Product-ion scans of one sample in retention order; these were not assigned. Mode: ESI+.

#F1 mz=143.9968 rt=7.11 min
78.997 : 3; 84.960 : 100; 97.008 : 13; 102.013 : 5; 102.948 : 5; 102.970 : 15; 120.024 : 44; 120.965 : 2; 120.981 : 5; 121.966 : 6; 122.019 : 56

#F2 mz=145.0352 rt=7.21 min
84.960 : 13; 97.008 : 7; 104.008 : 2; 121.966 : 10; 122.019 : 100

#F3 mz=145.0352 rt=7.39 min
84.960 : 18; 97.008 : 6; 102.970 : 3; 121.966 : 13; 122.019 : 100

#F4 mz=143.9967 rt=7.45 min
78.997 : 3; 84.960 : 100; 97.007 : 17; 102.013 : 4; 102.948 : 4; 102.970 : 17; 120.023 : 46; 120.981 : 6; 121.966 : 9; 122.019 : 59

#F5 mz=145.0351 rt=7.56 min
84.960 : 17; 97.008 : 7; 102.970 : 2; 104.009 : 2; 121.966 : 10; 122.019 : 100

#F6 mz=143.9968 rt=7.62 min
78.997 : 4; 84.960 : 100; 97.007 : 13; 102.013 : 6; 102.970 : 16; 120.024 : 45; 120.981 : 3; 121.966 : 5; 122.019 : 47

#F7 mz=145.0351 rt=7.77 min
60.987 : 2; 84.960 : 18; 97.007 : 7; 104.008 : 3; 121.966 : 10; 122.019 : 100

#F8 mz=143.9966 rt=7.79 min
56.965 : 2; 78.997 : 2; 84.960 : 100; 97.007 : 13; 102.013 : 5; 102.948 : 2; 102.970 : 19; 120.023 : 46; 120.981 : 5; 121.966 : 7; 122.019 : 51

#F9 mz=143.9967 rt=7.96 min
78.997 : 6; 84.960 : 100; 97.008 : 14; 102.013 : 2; 102.970 : 17; 120.024 : 39; 120.981 : 3; 121.966 : 8; 122.019 : 46

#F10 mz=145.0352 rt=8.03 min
84.960 : 17; 97.007 : 9; 121.966 : 12; 122.019 : 100

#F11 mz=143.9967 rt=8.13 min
78.997 : 4; 84.960 : 100; 97.007 : 16; 102.013 : 4; 102.970 : 17; 120.023 : 48; 120.981 : 5; 121.966 : 8; 122.019 : 55

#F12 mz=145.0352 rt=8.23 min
84.960 : 17; 97.008 : 8; 121.966 : 14; 122.019 : 100

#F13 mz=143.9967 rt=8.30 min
60.987 : 2; 78.997 : 3; 84.960 : 100; 97.007 : 14; 102.013 : 4; 102.949 : 2; 102.970 : 14; 120.023 : 47; 120.981 : 5; 121.966 : 9; 122.019 : 48

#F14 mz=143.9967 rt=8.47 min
78.997 : 7; 84.960 : 100; 97.007 : 17; 102.970 : 17; 120.023 : 44; 120.981 : 6; 121.966 : 7; 122.019 : 49

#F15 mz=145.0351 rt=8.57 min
84.960 : 18; 97.008 : 7; 121.966 : 11; 122.019 : 100; 123.023 : 2

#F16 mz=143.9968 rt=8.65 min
78.997 : 2; 84.960 : 100; 97.008 : 16; 102.013 : 5; 102.948 : 2; 102.970 : 19; 120.023 : 48; 120.981 : 6; 121.966 : 8; 122.019 : 50

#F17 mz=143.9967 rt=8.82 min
78.997 : 3; 84.960 : 100; 97.008 : 11; 102.013 : 3; 102.970 : 17; 120.023 : 39; 120.964 : 3; 120.981 : 5; 121.966 : 7; 122.019 : 49

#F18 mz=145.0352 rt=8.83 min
84.960 : 18; 97.008 : 9; 102.970 : 2; 104.009 : 3; 121.966 : 13; 122.019 : 100

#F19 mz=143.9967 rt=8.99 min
78.997 : 4; 84.960 : 100; 97.008 : 14; 102.970 : 14; 120.023 : 45; 120.981 : 5; 121.966 : 7; 122.019 : 44

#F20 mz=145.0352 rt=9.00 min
84.960 : 17; 97.007 : 8; 102.971 : 2; 121.966 : 10; 122.019 : 100

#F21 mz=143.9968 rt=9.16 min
78.997 : 5; 84.960 : 100; 97.008 : 14; 102.013 : 5; 102.970 : 14; 120.023 : 39; 120.981 : 2; 121.966 : 8; 122.019 : 45

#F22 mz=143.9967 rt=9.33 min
60.987 : 2; 78.997 : 6; 84.960 : 100; 97.008 : 14; 102.013 : 2; 102.970 : 17; 120.023 : 44; 120.981 : 3; 121.966 : 9; 122.019 : 48

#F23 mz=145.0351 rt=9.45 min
84.960 : 19; 97.008 : 8; 104.009 : 2; 121.966 : 10; 122.019 : 100

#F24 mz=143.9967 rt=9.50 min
56.965 : 2; 78.997 : 2; 84.960 : 100; 97.008 : 17; 102.013 : 5; 102.970 : 16; 104.009 : 2; 120.023 : 54; 120.981 : 5; 121.966 : 7; 122.019 : 56

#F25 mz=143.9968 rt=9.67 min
78.997 : 2; 84.960 : 100; 97.007 : 14; 102.013 : 5; 102.970 : 13; 120.023 : 37; 121.966 : 6; 122.019 : 47

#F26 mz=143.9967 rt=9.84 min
62.929 : 4; 78.997 : 7; 84.960 : 100; 97.008 : 22; 102.013 : 7; 102.970 : 17; 103.955 : 7; 104.008 : 3; 120.023 : 69; 121.026 : 2; 121.966 : 37; 122.019 : 90

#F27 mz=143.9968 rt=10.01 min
56.904 : 2; 60.958 : 9; 62.929 : 10; 78.997 : 3; 79.018 : 17; 84.960 : 60; 88.023 : 4; 97.008 : 22; 102.014 : 3; 102.970 : 9; 103.956 : 13; 120.024 : 54; 120.965 : 3; 120.981 : 3; 121.966 : 71; 122.019 : 100

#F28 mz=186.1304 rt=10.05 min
56.968 : 6; 84.960 : 12; 88.022 : 12; 94.032 : 7; 138.055 : 9; 163.115 : 10; 186.128 : 100

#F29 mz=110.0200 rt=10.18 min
72.937 : 4; 77.999 : 11; 87.004 : 100; 88.004 : 2; 90.948 : 3; 96.009 : 7

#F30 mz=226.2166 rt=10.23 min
100.075 : 23; 207.030 : 7; 226.217 : 100

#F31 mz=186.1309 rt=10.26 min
88.021 : 26; 120.965 : 8; 122.964 : 48; 186.127 : 100

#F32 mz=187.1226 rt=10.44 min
78.057 : 1; 88.021 : 9; 108.921 : 2; 116.107 : 3; 122.964 : 13; 145.980 : 5; 147.896 : 1; 154.954 : 2; 164.909 : 1; 167.183 : 1; 187.123 : 100

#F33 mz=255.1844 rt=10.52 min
60.955 : 3; 95.085 : 4; 136.842 : 4; 255.186 : 100

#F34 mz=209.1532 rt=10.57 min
117.959 : 100; 126.956 : 17; 135.970 : 25; 144.969 : 7; 145.964 : 5; 153.126 : 4; 167.986 : 6; 209.154 : 18

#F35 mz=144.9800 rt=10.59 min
62.929 : 20; 103.955 : 13; 121.966 : 100; 144.982 : 4

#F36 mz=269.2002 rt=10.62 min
91.116 : 2; 269.201 : 100

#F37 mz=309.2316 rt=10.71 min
53.010 : 5; 73.009 : 6; 110.145 : 5; 140.959 : 12; 228.263 : 7; 244.983 : 44; 249.952 : 7; 262.992 : 11; 309.232 : 100

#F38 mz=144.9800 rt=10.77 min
62.929 : 19; 103.956 : 12; 121.966 : 100; 144.982 : 5

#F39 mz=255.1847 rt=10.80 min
90.020 : 3; 255.185 : 100

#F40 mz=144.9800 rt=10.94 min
62.929 : 20; 103.955 : 14; 121.966 : 100; 144.982 : 4

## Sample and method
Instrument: Q Exactive
Sample: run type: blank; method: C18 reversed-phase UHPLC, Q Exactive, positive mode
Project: SEED - Rat Cecum
Tags: SEED, CMI, rat, cecum
